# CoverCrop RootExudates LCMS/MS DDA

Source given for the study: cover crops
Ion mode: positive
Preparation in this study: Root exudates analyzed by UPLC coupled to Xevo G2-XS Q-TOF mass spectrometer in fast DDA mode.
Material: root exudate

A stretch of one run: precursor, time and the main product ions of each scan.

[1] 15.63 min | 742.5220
383.0844|631
409.2238|631
415.0259|473
553.6828|631
613.1005|999
658.2618|500
715.4432|657
729.5095|500

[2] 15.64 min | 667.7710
136.9746|749
364.9129|785
397.0735|678
454.9468|892
468.5508|714
557.1892|642
572.0185|678
588.1538|856
591.6215|642
595.6888|999
610.4301|714

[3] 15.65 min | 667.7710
189.0443|703
256.0954|740
311.9196|666
338.9235|666
361.3215|666
364.9341|814
409.7629|703
529.7087|666
534.9263|999
554.3474|888
570.2897|888
585.9388|666
610.4546|740
652.2922|740

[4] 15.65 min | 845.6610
293.0984|512
507.0488|487
642.7309|438
695.4727|999
815.7586|487

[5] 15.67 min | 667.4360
104.9956|974
157.0990|475
245.1097|500
283.0996|749
329.9398|500
361.4368|649
396.9643|500
401.9659|525
469.0848|525
490.9367|500
612.9225|999
623.3746|600
639.2928|574
665.9327|674

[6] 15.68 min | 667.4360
283.2773|600
287.1591|942
313.7000|828
354.0879|714
375.3550|856
386.9203|685
430.9113|571
510.6768|742
524.9252|571
594.9338|999
652.8332|771

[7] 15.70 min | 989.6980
223.1303|18
383.2965|23
494.6830|15
667.4486|18
848.2514|17
907.8444|15
915.5126|21
981.7185|18
989.6864|999

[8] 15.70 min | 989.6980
273.1857|19
539.6088|14
662.9666|20
812.3008|18
877.6235|15
882.4113|19
893.6299|15
949.8070|14
969.3717|23
971.6933|19
989.6839|999

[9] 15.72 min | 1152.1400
295.1968|31
443.8260|33
587.5513|999
588.5458|360
588.5719|85
690.5254|35
812.9259|30
907.7951|30
911.8581|35
981.9446|43
985.9752|43

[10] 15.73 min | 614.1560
147.0749|255
150.0739|577
223.0770|255
283.0970|475
355.0736|518
356.0822|297
357.0630|999
357.0770|298
358.0739|689
359.0649|314
359.0835|636
417.0344|526
432.0897|221
493.0626|441

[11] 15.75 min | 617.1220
217.0393|588
256.1615|558
271.0035|999
277.1013|793
360.0647|646
420.0422|646
493.5551|529
511.1057|588
557.4219|646
577.4055|529
615.0674|588

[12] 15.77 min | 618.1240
223.0746|617
245.1181|529
273.1265|999
314.8150|882
420.3567|735
421.0936|793
435.3436|705
437.9731|911
534.2996|529
599.5339|823

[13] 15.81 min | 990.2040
207.1000|23
299.1495|21
498.0986|24
622.3881|20
906.7831|32
906.8877|23
983.1625|21
990.1897|999

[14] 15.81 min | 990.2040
359.2509|202
403.2598|281
426.2957|247
474.0328|999
592.7156|236
693.5025|202
730.5826|213
821.9489|236
829.6490|202
885.1064|247
892.4499|202
956.1254|269
972.3253|202
982.7383|225

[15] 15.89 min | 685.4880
203.0654|247
234.0918|235
295.1618|247
323.0396|223
356.0733|235
409.2639|435
438.2961|305
449.7801|270
505.3596|999
516.3521|235
525.8394|282
604.9094|329
633.4323|282
635.1808|247

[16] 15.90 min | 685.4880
222.0775|122
244.1741|180
250.0258|292
291.2220|122
389.2051|107
390.2528|102
439.2977|131
496.3216|112
583.3885|424
619.4133|351
654.6193|107
668.6551|112
678.8217|131
685.4787|999

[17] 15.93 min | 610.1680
207.0385|104
221.0840|141
221.0926|99
223.0710|63
267.0003|84
281.0531|158
282.0612|51
299.0640|63
355.0696|999
356.0733|335
356.0915|49
400.9895|88
415.0398|69
519.0175|46

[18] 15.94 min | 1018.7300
165.0909|696
460.0626|545
460.9009|908
487.9841|999
531.3140|666
770.4592|756
890.7820|635
944.4769|545
964.9807|787

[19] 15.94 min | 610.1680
217.0774|47
221.0840|126
224.0750|54
266.9911|84
267.0186|86
268.9674|56
281.0518|175
355.0703|999
356.0764|81
371.1031|57
401.0106|42
401.9947|65
415.0344|101
569.4067|50

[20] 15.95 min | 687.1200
107.9752|999
133.0936|606
177.1089|636
281.2523|878
286.9534|545
392.0697|878
408.1589|727
442.3090|787
456.8251|666
466.9622|696
503.3076|666
604.9752|847
639.8061|817
663.4259|545

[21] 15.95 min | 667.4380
252.1590|138
291.0854|171
476.5414|149
541.1251|105
608.2885|105
667.4348|999

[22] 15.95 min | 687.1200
158.9579|19
295.1618|24
340.2095|24
384.0598|19
485.1826|19
546.1691|19
623.3165|24
659.4783|30
687.1276|999

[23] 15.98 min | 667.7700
115.0718|512
226.9467|461
275.1098|999
298.2773|487
308.0514|589
357.1062|512
412.3385|512
484.9729|512
603.3903|512

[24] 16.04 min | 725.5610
319.1801|84
459.2993|50
467.3659|53
547.4162|84
549.8412|62
672.9724|64
685.4296|999
685.4764|140
686.4402|215
686.4773|56
691.4566|59
725.5643|53

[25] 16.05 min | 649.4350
225.1107|925
231.0940|740
299.0901|814
445.3280|925
450.0950|740
457.0235|999
568.9753|925
637.3799|925

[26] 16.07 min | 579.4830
100.1199|193
107.9611|119
107.9735|293
273.1181|356
357.0670|112
410.0887|125
516.9883|125
579.4814|999

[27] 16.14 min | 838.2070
214.1360|65
225.0705|65
282.0717|216
302.0791|122
360.0580|65
373.0934|90
432.0762|68
527.7704|86
838.2090|999

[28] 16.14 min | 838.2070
64.9770|562
208.0327|999
357.0840|593
431.1015|562
459.1255|655
506.1150|593
559.5277|749
751.5058|655

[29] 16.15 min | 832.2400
207.0397|49
221.0857|208
281.0532|289
295.1119|41
355.0689|999
356.0692|207
357.0728|40
415.0374|68
429.0806|79
429.0946|89
481.1631|42
489.0452|38
503.1084|95
504.1115|47

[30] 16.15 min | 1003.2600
330.1073|13
357.0716|8
374.0862|8
388.0479|7
430.0951|7
431.0837|6
433.0706|9
507.1236|10
508.4281|8
629.4771|6
868.2686|10
918.8742|7
987.6372|6
1003.2460|999

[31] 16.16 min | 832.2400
207.0341|53
221.0886|287
281.0512|344
355.0716|999
356.0736|356
357.0627|54
415.0487|41
429.0766|38
429.0958|127
504.1165|42
577.1265|40
609.5452|49
787.5204|42
832.2462|232

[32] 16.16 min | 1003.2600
357.0037|10
372.0919|10
372.1112|10
430.0801|17
446.1389|12
449.1373|12
505.1276|15
571.5345|15
666.8427|13
705.1356|16
808.5366|20
810.0449|10
872.3456|10
1003.2476|999

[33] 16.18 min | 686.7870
347.1785|500
372.1675|526
398.0369|578
410.2708|657
437.5314|473
467.9721|683
502.2911|473
534.9511|500
587.3782|552
647.0244|999
669.1948|500

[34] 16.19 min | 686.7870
79.0575|480
274.9738|266
333.1543|280
357.1502|999
393.3348|240
410.2760|280
438.7974|400
459.1577|253
463.9325|346
466.9904|266
518.4274|373
540.4949|373
557.7881|266
642.5007|413

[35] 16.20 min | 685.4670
117.0910|461
197.1142|500
244.1584|480
293.1842|480
327.9350|634
351.2218|461
371.2450|538
380.2560|576
409.7684|692
438.2802|999
467.8107|980
468.3134|500
538.1099|653
540.2548|557

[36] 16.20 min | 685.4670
117.0932|224
176.1426|291
186.1321|619
291.2236|276
354.8013|209
380.7334|261
409.2693|566
409.7618|328
438.7941|842
467.3082|999
467.8118|246
489.3094|321
515.8751|298
582.4001|283

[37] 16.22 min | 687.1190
177.1134|832
237.0746|599
269.0478|832
353.0192|699
448.2093|599
481.4047|832
587.1917|999

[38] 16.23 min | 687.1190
158.9730|357
275.1292|446
391.0942|999
429.2832|446
447.1420|482
460.1461|375
571.3555|589
576.0786|428
589.3145|392
621.0930|963
642.2673|607
653.7625|446
669.9335|357
671.7014|500

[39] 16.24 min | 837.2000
173.1627|49
282.0388|49
341.7896|69
375.0926|52
503.2937|82
574.7256|230
581.1078|67
582.1436|91
623.4954|57
623.9512|54
704.4095|62
757.5271|67
804.2098|52
837.2061|999

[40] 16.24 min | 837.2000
117.0868|35
281.0542|30
356.0728|25
357.0760|30
358.0893|65
373.0986|35
388.2490|54
431.1043|25
449.1340|28
504.1192|38
554.0078|31
633.7997|25
700.1419|48
837.2072|999

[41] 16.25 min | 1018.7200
365.1982|102
653.2733|77
801.0328|162
911.0132|132
997.3278|107
1018.7115|999

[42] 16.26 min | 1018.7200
225.1503|54
643.2808|60
757.0808|99
886.9480|135
890.4792|54
897.1366|63
944.6948|93
1018.7069|999

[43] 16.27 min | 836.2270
222.0867|298
281.0482|623
284.0546|260
341.0258|350
355.0724|467
356.0721|506
357.0746|810
359.0790|999
360.0786|467
371.0740|389
431.0867|363
433.0977|285
503.0957|428
723.9710|272

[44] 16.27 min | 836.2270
259.9272|187
273.0705|125
343.0184|146
355.0772|999
356.0818|208
357.0648|453
357.0861|198
358.0627|120
417.0525|140
423.8393|161
430.2772|151
433.0825|146
754.9702|193
795.5551|125

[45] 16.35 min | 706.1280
142.9410|308
335.8984|195
365.9798|188
512.1073|143
648.5579|135
663.4756|150
678.4788|158
706.1304|999

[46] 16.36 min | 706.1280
107.9736|709
278.2894|870
287.9734|580
306.2115|644
320.6992|806
325.0494|580
495.0053|999
568.1776|580
663.7702|838
704.0965|580

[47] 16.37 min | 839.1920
107.9705|431
233.1781|362
234.9299|362
261.0241|379
266.8502|448
367.8698|500
389.2688|310
462.0409|999
509.0727|310
523.2343|362
555.3675|327
625.1570|327
757.9388|482

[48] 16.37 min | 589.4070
107.9686|999
409.3372|791

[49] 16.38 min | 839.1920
222.0745|30
282.8716|28
417.2147|36
445.8809|65
758.9705|31
839.1954|999

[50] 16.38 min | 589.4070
96.9281|999
217.0878|609
335.8948|439
369.1206|487
385.1836|902
575.1304|487
578.3768|439

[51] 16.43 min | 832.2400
221.0866|195
267.0168|33
281.0508|260
281.0620|96
355.0702|999
356.0740|171
415.0396|61
429.0847|181
429.1044|58
430.0840|42
503.0965|56
503.1188|120
577.1181|38
832.2297|82

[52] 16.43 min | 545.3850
206.8882|968
235.1548|562
248.1750|562
280.1505|562
454.3020|625
462.9930|999
464.9453|593
497.3632|562
500.2922|656

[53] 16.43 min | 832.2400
221.0883|223
281.0520|220
282.0503|54
282.0645|94
295.1076|67
341.0242|44
355.0716|999
356.0723|204
357.0714|32
415.0403|53
429.0894|90
430.0952|42
489.0637|33
503.1093|125

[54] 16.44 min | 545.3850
274.9318|812
283.1540|781
305.1505|656
421.9388|781
432.9460|624
461.0574|999
499.1960|562

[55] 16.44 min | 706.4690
203.0606|388
303.1936|611
360.1688|370
464.8967|500
522.3392|352
560.3814|407
608.5543|999
616.3981|370
661.2252|333
663.4434|352
678.4485|333
685.2036|426
695.1652|388

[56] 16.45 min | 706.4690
482.9559|514
501.3230|856
514.1494|599
538.7291|599
604.4342|542
615.4072|571
667.3354|999
671.4836|828
698.1235|571

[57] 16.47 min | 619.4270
115.0785|999
189.0108|575
224.9723|545
231.1000|545
607.7640|575

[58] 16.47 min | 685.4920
175.9537|59
327.9439|89
455.3063|41
497.3783|41
525.8616|46
564.3638|41
604.9929|48
632.9367|52
645.5237|59
685.4944|999

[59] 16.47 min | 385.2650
74.0967|289
165.0952|478
218.0831|275
279.0647|261
287.1662|391
322.1149|261
345.1882|405
361.8826|999

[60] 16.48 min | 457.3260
107.9669|333
179.0371|290
218.0998|290
245.0434|420
274.9399|290
351.1430|290
399.3134|347
411.2944|999
